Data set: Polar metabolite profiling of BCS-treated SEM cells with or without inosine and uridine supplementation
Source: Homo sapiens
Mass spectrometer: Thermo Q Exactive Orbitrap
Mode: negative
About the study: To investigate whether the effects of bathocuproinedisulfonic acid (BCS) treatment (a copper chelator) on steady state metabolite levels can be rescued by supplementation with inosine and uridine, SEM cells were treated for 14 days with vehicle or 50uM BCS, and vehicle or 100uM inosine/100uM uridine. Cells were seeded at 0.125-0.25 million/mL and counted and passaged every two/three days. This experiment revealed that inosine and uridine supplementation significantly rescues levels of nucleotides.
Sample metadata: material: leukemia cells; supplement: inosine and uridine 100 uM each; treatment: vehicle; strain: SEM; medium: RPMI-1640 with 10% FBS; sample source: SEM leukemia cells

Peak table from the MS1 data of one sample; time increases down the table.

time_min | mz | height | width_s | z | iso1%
10.70 | 303.017 | 1.7e5 | 9 | - | -
10.70 | 96.009 | 1.2e5 | 89 | - | -
10.70 | 175.034 | 1.1e5 | 18 | - | -
10.70 | 423.249 | 1.1e5 | 15 | - | -
10.70 | 387.016 | 9.4e4 | 29 | - | -
10.70 | 136.005 | 8.8e4 | 13 | - | -
10.70 | 295.067 | 8.5e4 | 40 | - | -
10.70 | 177.041 | 8.4e4 | 65 | - | -
10.70 | 406.044 | 8.4e4 | 35 | - | -
10.70 | 395.063 | 7.9e4 | 7 | - | -
10.70 | 121.004 | 7.5e4 | 9 | - | -
10.70 | 146.019 | 7.0e4 | 40 | - | -
10.70 | 156.031 | 6.0e4 | 18 | - | -
10.70 | 301.035 | 5.9e4 | 25 | - | -
10.70 | 491.048 | 5.8e4 | 15 | - | -
10.70 | 373.020 | 5.6e4 | 6 | - | -
10.70 | 425.094 | 5.0e4 | 8 | - | -
10.72 | 235.046 | 4.9e5 | 18 | - | -
10.72 | 379.088 | 2.0e5 | 89 | - | -
10.72 | 259.022 | 6.3e4 | 9 | - | -
10.72 | 363.068 | 5.6e4 | 14 | - | -
10.72 | 188.021 | 5.5e4 | 33 | - | -
10.72 | 385.008 | 5.1e4 | 11 | - | -
10.74 | 404.028 | 1.3e5 | 26 | - | -
10.74 | 423.078 | 1.3e5 | 7 | - | -
10.74 | 80.012 | 8.9e4 | 21 | - | -
10.74 | 230.000 | 8.5e4 | 32 | - | -
10.74 | 291.008 | 6.8e4 | 21 | - | -
10.74 | 168.083 | 4.9e4 | 9 | - | -
10.76 | 265.056 | 3.1e5 | 15 | - | -
10.76 | 254.979 | 2.1e5 | 26 | - | -
10.76 | 81.046 | 1.1e5 | 83 | - | -
10.76 | 493.064 | 8.2e4 | 17 | - | -
10.76 | 335.063 | 7.3e4 | 7 | - | -
10.76 | 167.000 | 4.7e4 | 9 | - | -
10.76 | 146.026 | 4.0e4 | 16 | - | -
10.78 | 525.054 | 1.8e5 | 9 | - | -
10.78 | 343.031 | 1.1e5 | 21 | - | -
10.78 | 201.005 | 8.7e4 | 18 | - | -
10.78 | 171.140 | 7.4e4 | 75 | - | -
10.78 | 449.038 | 5.9e4 | 20 | - | -
10.78 | 379.007 | 5.1e4 | 15 | - | -
10.78 | 377.036 | 5.0e4 | 9 | - | -
10.78 | 500.999 | 4.2e4 | 6 | - | -
10.80 | 112.989 | 5.1e5 | 7 | - | -
10.80 | 137.026 | 1.2e5 | 34 | - | -
10.80 | 458.902 | 1.1e5 | 14 | - | -
10.80 | 249.062 | 9.8e4 | 16 | - | -
10.80 | 421.042 | 7.9e4 | 34 | - | -
10.80 | 603.991 | 6.8e4 | 13 | - | -
10.80 | 212.974 | 6.7e4 | 20 | - | -
10.80 | 403.031 | 3.5e4 | 8 | - | -
10.82 | 239.004 | 2.8e5 | 39 | - | -
10.82 | 371.539 | 9.5e4 | 21 | - | -
10.82 | 421.007 | 8.1e4 | 25 | - | -
10.82 | 129.057 | 7.9e4 | 94 | - | -
10.82 | 216.015 | 7.3e4 | 7 | - | -
10.82 | 348.946 | 6.3e4 | 12 | - | -
10.84 | 334.047 | 7.0e5 | 20 | - | -
10.84 | 96.960 | 6.8e5 | 19 | - | -
10.84 | 365.035 | 3.5e5 | 18 | - | -
10.84 | 744.087 | 1.8e5 | 15 | - | -
10.84 | 482.047 | 1.8e5 | 14 | - | -
10.84 | 313.020 | 1.3e5 | 11 | - | -
10.84 | 395.028 | 1.2e5 | 22 | - | -
10.84 | 505.064 | 9.9e4 | 33 | - | -
10.84 | 247.046 | 7.1e4 | 20 | - | -
10.84 | 135.016 | 6.5e4 | 18 | - | -
10.84 | 113.001 | 5.6e4 | 20 | - | -
10.84 | 377.073 | 4.8e4 | 12 | - | -
10.84 | 526.057 | 4.3e4 | 7 | - | -
10.84 | 124.989 | 3.6e4 | 11 | - | -
10.86 | 426.069 | 5.6e5 | 31 | 1 | 22
10.86 | 427.042 | 2.1e5 | 14 | - | -
10.86 | 523.074 | 1.5e5 | 57 | - | -
10.86 | 130.016 | 7.2e4 | 40 | - | -
10.86 | 129.094 | 5.5e4 | 18 | - | -
10.86 | 479.085 | 4.4e4 | 13 | - | -
10.88 | 483.043 | 7.2e5 | 12 | 1 | 13
10.88 | 495.043 | 3.1e5 | 12 | 1 | 18
10.88 | 285.025 | 3.1e5 | 15 | - | -
10.88 | 440.998 | 1.3e5 | 17 | - | -
10.88 | 494.047 | 1.1e5 | 13 | - | -
10.88 | 477.069 | 1.0e5 | 21 | - | -
10.88 | 134.991 | 9.3e4 | 11 | - | -
10.88 | 461.016 | 8.1e4 | 17 | - | -
10.88 | 161.037 | 7.1e4 | 26 | - | -
10.88 | 205.036 | 5.9e4 | 20 | - | -
10.88 | 409.063 | 4.4e4 | 11 | - | -
10.90 | 304.982 | 6.8e5 | 38 | 1 | 8
10.90 | 112.989 | 4.4e5 | 6 | - | -
10.90 | 439.034 | 2.4e5 | 13 | - | -
10.90 | 193.036 | 1.9e5 | 14 | - | -
10.90 | 305.051 | 1.6e5 | 34 | - | -
10.90 | 337.022 | 1.3e5 | 11 | - | -
10.90 | 441.069 | 1.0e5 | 18 | - | -
10.90 | 407.063 | 8.2e4 | 15 | - | -
10.90 | 555.065 | 5.8e4 | 17 | - | -
10.90 | 451.054 | 5.4e4 | 8 | - | -
10.92 | 409.099 | 5.8e5 | 21 | 1 | 20
10.92 | 100.988 | 3.1e5 | 14 | - | -
10.92 | 353.053 | 1.3e5 | 13 | - | -
10.92 | 439.020 | 9.8e4 | 18 | - | -
10.92 | 389.985 | 8.3e4 | 49 | - | -
10.92 | 140.982 | 7.7e4 | 8 | - | -
10.92 | 497.059 | 7.5e4 | 11 | - | -
10.92 | 479.049 | 6.7e4 | 17 | - | -
10.92 | 257.031 | 6.4e4 | 27 | - | -
10.92 | 484.062 | 4.7e4 | 7 | - | -
10.92 | 261.966 | 4.4e4 | 12 | - | -
10.94 | 279.036 | 9.6e5 | 14 | 1 | 14
10.94 | 392.052 | 1.1e5 | 12 | - | -
10.94 | 283.067 | 9.0e4 | 19 | - | -
10.94 | 269.014 | 6.7e4 | 19 | - | -
10.94 | 274.003 | 6.6e4 | 57 | - | -
10.94 | 393.067 | 5.0e4 | 15 | - | -
10.94 | 210.041 | 4.9e4 | 17 | - | -
10.96 | 427.054 | 9.9e5 | 12 | 1 | 15
10.96 | 112.990 | 4.4e5 | 24 | - | -
10.96 | 155.000 | 3.4e5 | 49 | - | -
10.96 | 426.057 | 2.3e5 | 11 | - | -
10.96 | 485.060 | 1.9e5 | 13 | - | -
10.96 | 417.052 | 1.0e5 | 13 | - | -
10.96 | 441.050 | 9.8e4 | 11 | - | -
10.96 | 328.980 | 9.0e4 | 21 | - | -
10.96 | 131.000 | 6.4e4 | 17 | - | -
10.96 | 467.085 | 6.1e4 | 32 | - | -
10.96 | 737.997 | 6.0e4 | 9 | - | -
10.96 | 454.091 | 5.4e4 | 21 | - | -
10.96 | 382.965 | 5.2e4 | 14 | - | -
10.96 | 174.014 | 4.8e4 | 12 | - | -
10.96 | 297.047 | 4.0e4 | 9 | - | -
10.96 | 273.025 | 3.7e4 | 8 | - | -
10.98 | 313.004 | 1.3e6 | 37 | 1 | 8
10.98 | 312.008 | 3.3e5 | 36 | - | -
10.98 | 338.966 | 3.2e5 | 13 | - | -
10.98 | 393.048 | 2.9e5 | 31 | - | -
10.98 | 408.059 | 2.4e5 | 23 | - | -
10.98 | 247.007 | 2.3e5 | 14 | - | -
10.98 | 235.027 | 1.5e5 | 17 | - | -
10.98 | 396.970 | 1.4e5 | 20 | - | -
10.98 | 382.052 | 1.2e5 | 23 | - | -
10.98 | 262.025 | 9.6e4 | 14 | - | -
10.98 | 175.034 | 8.8e4 | 34 | - | -
10.98 | 291.008 | 6.2e4 | 55 | - | -
10.98 | 255.015 | 5.6e4 | 14 | - | -
10.98 | 94.982 | 4.6e4 | 13 | - | -
11.00 | 303.999 | 1.3e6 | 12 | - | -
11.00 | 161.027 | 4.4e5 | 13 | - | -
11.00 | 365.017 | 3.0e5 | 12 | - | -
11.00 | 232.015 | 2.2e5 | 13 | - | -
11.00 | 416.944 | 1.3e5 | 17 | - | -
11.00 | 418.959 | 1.0e5 | 13 | - | -
11.00 | 277.018 | 8.5e4 | 15 | - | -
11.00 | 377.017 | 7.0e4 | 14 | - | -
11.00 | 118.006 | 5.1e4 | 9 | - | -
11.02 | 306.015 | 1.1e6 | 13 | - | -
11.02 | 87.009 | 7.0e5 | 19 | - | -
11.02 | 261.006 | 3.4e5 | 15 | - | -
11.02 | 336.057 | 2.0e5 | 27 | - | -
11.02 | 323.006 | 1.8e5 | 12 | - | -
11.02 | 617.955 | 1.2e5 | 15 | - | -
11.02 | 263.004 | 1.1e5 | 17 | - | -
11.02 | 260.010 | 1.0e5 | 13 | - | -
11.02 | 364.021 | 7.9e4 | 11 | - | -
11.02 | 322.011 | 7.5e4 | 7 | - | -
11.02 | 173.027 | 7.3e4 | 11 | - | -
11.02 | 432.985 | 7.2e4 | 10 | - | -
11.02 | 340.974 | 6.4e4 | 12 | - | -
11.02 | 349.041 | 6.2e4 | 19 | - | -
11.02 | 611.147 | 5.2e4 | 11 | - | -
11.02 | 537.054 | 5.1e4 | 13 | - | -
11.04 | 233.011 | 8.7e5 | 14 | - | -
11.04 | 263.021 | 3.3e5 | 13 | - | -
11.04 | 617.154 | 2.0e5 | 13 | - | -
11.04 | 300.914 | 1.7e5 | 12 | - | -
11.04 | 321.008 | 1.6e5 | 12 | - | -
11.04 | 400.983 | 1.6e5 | 15 | - | -
11.04 | 340.983 | 1.2e5 | 14 | - | -
11.04 | 160.031 | 1.1e5 | 14 | - | -
11.04 | 318.980 | 8.1e4 | 12 | - | -
11.04 | 162.920 | 7.0e4 | 8 | - | -
11.04 | 290.004 | 6.5e4 | 13 | - | -
11.04 | 234.903 | 6.0e4 | 12 | - | -
11.04 | 251.077 | 5.1e4 | 19 | - | -
11.04 | 305.062 | 4.8e4 | 7 | - | -
11.04 | 244.015 | 4.6e4 | 11 | - | -
11.04 | 673.074 | 4.4e4 | 5 | - | -
11.06 | 132.996 | 4.3e5 | 12 | - | -
11.06 | 110.971 | 4.3e5 | 15 | - | -
11.06 | 76.970 | 4.0e5 | 267 | - | -
11.06 | 204.980 | 3.5e5 | 12 | - | -
11.06 | 128.969 | 3.4e5 | 15 | - | -
11.06 | 209.977 | 2.8e5 | 17 | - | -
11.06 | 322.971 | 2.5e5 | 18 | - | -
11.06 | 201.052 | 1.9e5 | 17 | - | -
11.06 | 282.957 | 1.5e5 | 12 | - | -
11.06 | 245.011 | 1.5e5 | 18 | - | -
11.06 | 364.052 | 1.1e5 | 20 | - | -
11.06 | 132.000 | 1.1e5 | 12 | - | -
